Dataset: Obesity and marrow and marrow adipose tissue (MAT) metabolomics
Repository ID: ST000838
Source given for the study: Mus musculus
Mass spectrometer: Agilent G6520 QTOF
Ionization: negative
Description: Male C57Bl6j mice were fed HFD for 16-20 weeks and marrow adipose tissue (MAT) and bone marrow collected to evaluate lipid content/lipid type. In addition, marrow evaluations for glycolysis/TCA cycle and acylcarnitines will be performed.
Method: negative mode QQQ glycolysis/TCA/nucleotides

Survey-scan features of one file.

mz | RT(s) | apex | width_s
729.366 | 1618 | 1.2e3 | 104
605.350 | 1618 | 1.2e3 | 72
518.293 | 1618 | 1.0e3 | 21
607.367 | 1618 | 9.7e2 | 43
664.347 | 1619 | 1.5e3 | 16
514.299 | 1619 | 1.4e3 | 38
579.334 | 1619 | 1.4e3 | 100
488.968 | 1619 | 1.4e3 | 20
419.279 | 1619 | 1.4e3 | 44
661.377 | 1619 | 1.4e3 | 112
544.308 | 1619 | 1.2e3 | 36
332.142 | 1619 | 1.1e3 | 48
358.161 | 1619 | 9.5e2 | 127
753.388 | 1619 | 9.1e2 | 48
474.264 | 1620 | 1.6e3 | 25
476.333 | 1620 | 1.4e3 | 8
465.264 | 1620 | 1.2e3 | 37
420.229 | 1620 | 1.2e3 | 16
289.096 | 1620 | 7.9e2 | 15
558.326 | 1620 | 7.8e2 | 44
290.076 | 1620 | 7.6e2 | 21
459.313 | 1621 | 1.6e3 | 9
698.359 | 1621 | 8.6e2 | 30
417.183 | 1621 | 7.6e2 | 13
500.269 | 1622 | 1.3e3 | 9
317.097 | 1622 | 1.2e3 | 40
291.103 | 1622 | 1.0e3 | 45
755.382 | 1622 | 9.6e2 | 48
404.999 | 1622 | 8.7e2 | 15
556.339 | 1622 | 8.2e2 | 27
691.368 | 1622 | 7.6e2 | 17
261.061 | 1623 | 1.6e3 | 26
471.263 | 1623 | 1.5e3 | 29
546.319 | 1623 | 1.4e3 | 30
664.342 | 1623 | 1.3e3 | 20
276.056 | 1623 | 1.2e3 | 8
665.342 | 1623 | 1.2e3 | 61
458.232 | 1623 | 1.1e3 | 34
360.149 | 1623 | 8.9e2 | 24
528.292 | 1623 | 8.9e2 | 29
592.327 | 1623 | 8.3e2 | 25
763.347 | 1623 | 8.2e2 | 55
789.371 | 1623 | 7.9e2 | 17
591.330 | 1624 | 1.1e3 | 24
331.985 | 1624 | 1.0e3 | 11
638.331 | 1624 | 9.7e2 | 18
572.332 | 1624 | 8.7e2 | 71
196.996 | 1624 | 7.6e2 | 13
468.252 | 1624 | 7.6e2 | 21
194.908 | 1625 | 1.2e3 | 9
348.880 | 1625 | 1.0e3 | 35
465.257 | 1625 | 1.0e3 | 12
689.358 | 1625 | 8.8e2 | 24
375.186 | 1625 | 8.1e2 | 24
364.241 | 1626 | 1.2e3 | 50
511.286 | 1626 | 1.0e3 | 10
636.361 | 1626 | 9.7e2 | 104
480.976 | 1627 | 1.6e3 | 25
460.240 | 1627 | 1.3e3 | 90
765.349 | 1627 | 9.3e2 | 21
672.338 | 1627 | 8.6e2 | 9
372.138 | 1627 | 8.3e2 | 37
450.321 | 1628 | 1.4e3 | 33
431.182 | 1628 | 1.1e3 | 11
299.211 | 1628 | 9.1e2 | 17
728.368 | 1628 | 8.0e2 | 83
545.299 | 1629 | 1.3e3 | 133
432.268 | 1629 | 1.3e3 | 27
275.112 | 1629 | 9.8e2 | 12
547.313 | 1629 | 8.3e2 | 23
674.355 | 1629 | 7.7e2 | 14
395.873 | 1629 | 7.6e2 | 30
199.174 | 1630 | 1.1e3 | 13
591.338 | 1630 | 1.0e3 | 6
565.304 | 1630 | 9.9e2 | 9
643.364 | 1630 | 9.5e2 | 48
618.349 | 1630 | 7.8e2 | 32
318.152 | 1630 | 7.6e2 | 64
475.287 | 1631 | 1.6e3 | 21
476.329 | 1631 | 1.5e3 | 15
619.344 | 1631 | 8.7e2 | 50
419.012 | 1631 | 8.2e2 | 19
541.291 | 1631 | 8.0e2 | 33
299.824 | 1632 | 1.2e3 | 46
347.211 | 1632 | 8.9e2 | 7
662.378 | 1632 | 7.8e2 | 5
171.139 | 1632 | 7.7e2 | 14
389.127 | 1633 | 1.4e3 | 36
338.898 | 1633 | 1.2e3 | 7
683.346 | 1633 | 1.0e3 | 67
419.017 | 1633 | 1.0e3 | 14
431.282 | 1633 | 1.0e3 | 30
365.231 | 1633 | 8.7e2 | 26
638.340 | 1633 | 7.9e2 | 40
484.250 | 1634 | 7.6e2 | 12
459.312 | 1635 | 1.6e3 | 6
253.022 | 1635 | 1.5e3 | 82
727.366 | 1635 | 1.4e3 | 164
477.272 | 1635 | 1.4e3 | 16
360.144 | 1635 | 8.3e2 | 19
195.033 | 1635 | 7.8e2 | 10
617.353 | 1636 | 1.3e3 | 65
423.096 | 1636 | 9.7e2 | 14
673.353 | 1637 | 1.6e3 | 104
474.264 | 1637 | 1.5e3 | 18
304.174 | 1637 | 7.6e2 | 30
212.934 | 1638 | 1.4e3 | 29
221.845 | 1638 | 1.1e3 | 15
448.278 | 1638 | 8.4e2 | 7
193.059 | 1638 | 7.8e2 | 8
699.360 | 1639 | 1.3e3 | 16
259.820 | 1639 | 9.1e2 | 31
672.345 | 1639 | 8.7e2 | 41
279.168 | 1639 | 7.9e2 | 8
348.094 | 1639 | 7.8e2 | 30
303.233 | 1639 | 7.7e2 | 12
664.352 | 1640 | 8.9e2 | 7
533.313 | 1640 | 8.1e2 | 24
391.128 | 1640 | 8.1e2 | 33
528.298 | 1641 | 1.0e3 | 19
458.226 | 1641 | 9.9e2 | 27
755.383 | 1641 | 7.8e2 | 45
361.189 | 1641 | 7.7e2 | 6
270.902 | 1642 | 1.4e3 | 9
581.364 | 1643 | 1.4e3 | 56
269.251 | 1643 | 1.2e3 | 20
328.962 | 1643 | 9.3e2 | 18
475.291 | 1644 | 1.4e3 | 34
180.992 | 1644 | 1.0e3 | 112
275.108 | 1644 | 1.0e3 | 8
340.040 | 1644 | 9.3e2 | 15
270.911 | 1645 | 1.3e3 | 11
344.984 | 1645 | 1.2e3 | 29
431.182 | 1645 | 1.0e3 | 9
500.275 | 1645 | 9.3e2 | 21
709.361 | 1645 | 8.7e2 | 95
367.066 | 1645 | 8.6e2 | 22
357.001 | 1645 | 7.7e2 | 25
297.827 | 1646 | 1.6e3 | 98
235.926 | 1646 | 1.1e3 | 108
360.149 | 1646 | 8.7e2 | 17
655.348 | 1646 | 7.7e2 | 23
679.379 | 1646 | 7.5e2 | 10
219.848 | 1647 | 1.5e3 | 150
419.282 | 1647 | 1.1e3 | 11
321.212 | 1647 | 1.0e3 | 7
403.191 | 1647 | 9.3e2 | 17
485.273 | 1648 | 1.6e3 | 78
511.287 | 1648 | 1.1e3 | 16
546.322 | 1648 | 1.1e3 | 8
221.845 | 1649 | 8.4e2 | 49
637.346 | 1650 | 1.7e3 | 36
389.124 | 1650 | 1.5e3 | 35
448.276 | 1650 | 9.3e2 | 20
321.207 | 1650 | 8.9e2 | 19
423.095 | 1650 | 8.3e2 | 14
417.182 | 1650 | 7.5e2 | 10
699.369 | 1651 | 1.1e3 | 13
404.998 | 1651 | 1.0e3 | 20
177.043 | 1652 | 1.2e3 | 88
672.347 | 1652 | 7.7e2 | 19
59.015 | 1652 | 7.6e2 | 147
248.047 | 1653 | 1.5e3 | 24
445.244 | 1653 | 1.4e3 | 11
546.317 | 1653 | 1.1e3 | 32
397.869 | 1653 | 9.2e2 | 83
664.346 | 1653 | 9.1e2 | 9
583.336 | 1654 | 8.6e2 | 14
171.140 | 1654 | 7.5e2 | 20
329.097 | 1655 | 1.7e3 | 96
591.326 | 1655 | 9.2e2 | 6
587.349 | 1655 | 8.1e2 | 17
558.322 | 1655 | 7.9e2 | 12
476.323 | 1656 | 1.2e3 | 9
415.187 | 1656 | 8.0e2 | 14
528.289 | 1656 | 7.8e2 | 24
316.070 | 1657 | 1.4e3 | 19
248.049 | 1657 | 1.3e3 | 5
422.233 | 1657 | 1.1e3 | 42
431.187 | 1657 | 1.0e3 | 5
445.255 | 1658 | 1.3e3 | 9
209.068 | 1658 | 1.3e3 | 64
227.204 | 1658 | 1.2e3 | 17
528.300 | 1658 | 9.0e2 | 12
270.910 | 1659 | 1.3e3 | 4
543.297 | 1659 | 1.0e3 | 59
297.034 | 1659 | 7.9e2 | 33
276.054 | 1660 | 1.6e3 | 97
293.894 | 1660 | 1.4e3 | 61
390.133 | 1660 | 1.2e3 | 73
459.315 | 1660 | 1.1e3 | 6
477.279 | 1660 | 1.0e3 | 30
458.232 | 1660 | 9.1e2 | 15
253.021 | 1661 | 1.6e3 | 18
288.071 | 1661 | 1.3e3 | 177
491.279 | 1661 | 1.2e3 | 15
435.286 | 1661 | 1.2e3 | 28
664.337 | 1661 | 9.5e2 | 51
681.354 | 1661 | 9.2e2 | 66
502.267 | 1662 | 1.7e3 | 41
352.862 | 1662 | 1.1e3 | 137
474.847 | 1662 | 7.6e2 | 16
380.910 | 1663 | 8.7e2 | 78
291.104 | 1663 | 8.7e2 | 17
263.060 | 1663 | 8.0e2 | 26
419.217 | 1664 | 1.1e3 | 12
432.262 | 1664 | 1.1e3 | 8
477.270 | 1664 | 8.8e2 | 10
357.001 | 1664 | 8.1e2 | 12
367.894 | 1664 | 7.7e2 | 11
416.273 | 1665 | 1.4e3 | 63
331.923 | 1665 | 1.0e3 | 65
334.142 | 1665 | 7.6e2 | 19
450.319 | 1666 | 1.1e3 | 5
500.266 | 1666 | 1.1e3 | 17
233.062 | 1667 | 1.3e3 | 14
432.269 | 1667 | 1.1e3 | 25
367.067 | 1667 | 8.9e2 | 34
360.144 | 1669 | 1.1e3 | 25
404.999 | 1669 | 9.2e2 | 46
196.997 | 1669 | 8.6e2 | 30
422.112 | 1669 | 7.5e2 | 26
265.150 | 1670 | 1.4e3 | 33
174.061 | 1671 | 1.0e3 | 43
195.908 | 1672 | 7.7e2 | 29
514.285 | 1673 | 1.1e3 | 9
309.104 | 1673 | 9.2e2 | 8
328.964 | 1673 | 8.8e2 | 20
544.303 | 1674 | 1.2e3 | 101
275.108 | 1674 | 1.1e3 | 76
329.932 | 1674 | 9.3e2 | 23
420.229 | 1675 | 9.6e2 | 8
289.102 | 1675 | 8.7e2 | 5
341.036 | 1676 | 1.5e3 | 196
445.241 | 1676 | 1.2e3 | 7
450.310 | 1676 | 9.9e2 | 15
375.184 | 1676 | 8.1e2 | 14
212.933 | 1677 | 1.6e3 | 188
471.257 | 1677 | 9.8e2 | 11
672.344 | 1677 | 9.3e2 | 8
476.313 | 1677 | 7.6e2 | 6
475.290 | 1678 | 1.0e3 | 6
665.345 | 1678 | 8.3e2 | 12
490.282 | 1679 | 1.4e3 | 10
514.299 | 1679 | 9.8e2 | 6
435.291 | 1680 | 9.4e2 | 16
664.350 | 1680 | 8.2e2 | 10
348.884 | 1681 | 1.1e3 | 53
367.891 | 1681 | 9.7e2 | 57
419.278 | 1681 | 9.5e2 | 7
390.133 | 1682 | 1.2e3 | 55
299.821 | 1682 | 9.3e2 | 7
368.888 | 1682 | 7.5e2 | 26
253.018 | 1683 | 1.4e3 | 20
419.220 | 1683 | 1.3e3 | 5
209.067 | 1683 | 1.2e3 | 24
511.285 | 1683 | 7.9e2 | 16
491.278 | 1684 | 1.3e3 | 11
290.067 | 1684 | 8.4e2 | 8
330.090 | 1684 | 8.3e2 | 54
622.331 | 1685 | 1.1e3 | 78
193.055 | 1685 | 8.3e2 | 6
605.351 | 1685 | 8.1e2 | 5
415.178 | 1685 | 7.8e2 | 4
581.360 | 1686 | 1.0e3 | 14
591.331 | 1686 | 8.6e2 | 41
459.311 | 1687 | 9.8e2 | 7
753.386 | 1687 | 8.6e2 | 64
360.145 | 1687 | 8.5e2 | 44
638.334 | 1687 | 8.2e2 | 18
699.362 | 1689 | 1.3e3 | 89
637.347 | 1689 | 1.2e3 | 35
348.887 | 1689 | 8.1e2 | 16
484.241 | 1689 | 7.5e2 | 14
490.285 | 1690 | 1.6e3 | 12
299.823 | 1691 | 1.0e3 | 49
532.313 | 1691 | 9.1e2 | 74
450.316 | 1691 | 8.0e2 | 11
214.916 | 1692 | 1.1e3 | 15
403.189 | 1693 | 8.1e2 | 20
253.022 | 1694 | 1.7e3 | 13
460.244 | 1694 | 1.1e3 | 35
511.290 | 1694 | 8.2e2 | 12
435.285 | 1695 | 1.1e3 | 37
340.041 | 1695 | 8.4e2 | 65
153.870 | 1695 | 7.6e2 | 7
260.922 | 1696 | 1.3e3 | 104
372.139 | 1696 | 8.2e2 | 38
346.100 | 1696 | 8.1e2 | 13
605.348 | 1698 | 1.1e3 | 53
249.977 | 1698 | 7.7e2 | 28
248.047 | 1699 | 1.7e3 | 63
499.281 | 1699 | 1.2e3 | 72
348.883 | 1699 | 8.5e2 | 28
401.205 | 1699 | 8.1e2 | 37
359.107 | 1699 | 8.1e2 | 7
317.098 | 1700 | 1.6e3 | 36
475.288 | 1700 | 1.1e3 | 16
250.047 | 1700 | 1.1e3 | 16
581.361 | 1700 | 7.8e2 | 66
417.015 | 1700 | 7.7e2 | 47
270.901 | 1701 | 9.6e2 | 12
221.845 | 1701 | 8.8e2 | 46
297.153 | 1701 | 8.3e2 | 4
214.917 | 1701 | 7.6e2 | 31
265.151 | 1702 | 1.1e3 | 16
471.261 | 1702 | 1.1e3 | 74
367.069 | 1702 | 8.5e2 | 11
346.097 | 1703 | 1.4e3 | 110
329.928 | 1703 | 9.2e2 | 23
516.287 | 1703 | 8.3e2 | 7
538.964 | 1704 | 1.1e3 | 24
356.998 | 1704 | 1.0e3 | 42
500.268 | 1704 | 9.2e2 | 38
586.346 | 1704 | 8.9e2 | 43
132.870 | 1704 | 8.7e2 | 75
477.276 | 1704 | 8.2e2 | 19
502.266 | 1705 | 1.5e3 | 25
418.234 | 1705 | 1.2e3 | 39
617.352 | 1705 | 8.5e2 | 39
289.091 | 1705 | 8.1e2 | 10
514.295 | 1706 | 8.5e2 | 8
171.137 | 1706 | 8.3e2 | 12
375.185 | 1706 | 7.5e2 | 18
423.090 | 1706 | 7.5e2 | 15
490.281 | 1707 | 1.4e3 | 31
289.096 | 1707 | 7.6e2 | 10
297.156 | 1708 | 8.0e2 | 16
511.285 | 1709 | 7.5e2 | 12
665.338 | 1710 | 8.1e2 | 29
390.128 | 1711 | 1.1e3 | 8
329.933 | 1711 | 8.4e2 | 19
191.022 | 1711 | 8.1e2 | 59
530.312 | 1713 | 1.3e3 | 33
330.087 | 1714 | 8.2e2 | 20
318.067 | 1714 | 7.9e2 | 5
294.893 | 1715 | 1.5e3 | 132
317.095 | 1715 | 1.1e3 | 4
334.143 | 1715 | 8.2e2 | 41
331.929 | 1715 | 7.5e2 | 8
432.266 | 1716 | 9.8e2 | 11
338.898 | 1717 | 1.4e3 | 16
681.364 | 1717 | 7.9e2 | 6
391.122 | 1718 | 8.4e2 | 30
637.339 | 1719 | 1.0e3 | 9
434.295 | 1719 | 9.6e2 | 9
464.278 | 1719 | 8.7e2 | 13
459.310 | 1719 | 8.1e2 | 13
195.036 | 1720 | 1.2e3 | 59
265.150 | 1720 | 1.0e3 | 14
460.237 | 1720 | 9.9e2 | 35
329.096 | 1721 | 1.6e3 | 106
304.067 | 1721 | 1.4e3 | 180
637.348 | 1721 | 1.0e3 | 30
333.117 | 1721 | 7.5e2 | 15
309.105 | 1722 | 1.2e3 | 71
500.264 | 1722 | 9.3e2 | 13
664.346 | 1722 | 8.9e2 | 34
445.246 | 1723 | 1.1e3 | 8
446.239 | 1723 | 9.9e2 | 9
356.997 | 1723 | 9.9e2 | 41
415.182 | 1723 | 9.6e2 | 97
623.322 | 1724 | 9.2e2 | 21
297.158 | 1724 | 7.9e2 | 15
504.297 | 1725 | 1.4e3 | 18
474.252 | 1725 | 1.2e3 | 18
253.020 | 1726 | 1.5e3 | 11
291.100 | 1726 | 9.9e2 | 41
729.364 | 1726 | 8.9e2 | 35
233.062 | 1727 | 1.1e3 | 18
447.268 | 1727 | 1.1e3 | 12
177.045 | 1727 | 1.0e3 | 12
289.099 | 1727 | 9.8e2 | 5
488.967 | 1727 | 9.1e2 | 99
543.294 | 1727 | 9.0e2 | 14
485.264 | 1727 | 8.1e2 | 9
328.966 | 1727 | 7.5e2 | 23
348.883 | 1728 | 9.5e2 | 33
432.269 | 1728 | 8.0e2 | 8
367.067 | 1729 | 8.5e2 | 31
367.890 | 1729 | 8.5e2 | 72
502.260 | 1730 | 1.4e3 | 25
285.103 | 1730 | 8.6e2 | 27
193.058 | 1730 | 8.1e2 | 47
528.292 | 1730 | 7.9e2 | 15
486.257 | 1731 | 1.6e3 | 64
530.320 | 1731 | 1.4e3 | 17
591.332 | 1731 | 7.7e2 | 22
579.337 | 1732 | 8.0e2 | 17
338.901 | 1733 | 1.4e3 | 62
516.289 | 1733 | 9.2e2 | 28
519.279 | 1733 | 8.5e2 | 20
435.288 | 1733 | 8.0e2 | 21
517.285 | 1734 | 1.6e3 | 76
531.298 | 1734 | 1.2e3 | 46
431.184 | 1734 | 9.8e2 | 49
458.227 | 1734 | 8.8e2 | 12
665.346 | 1735 | 8.7e2 | 24
464.273 | 1735 | 7.8e2 | 14
389.123 | 1736 | 1.5e3 | 24
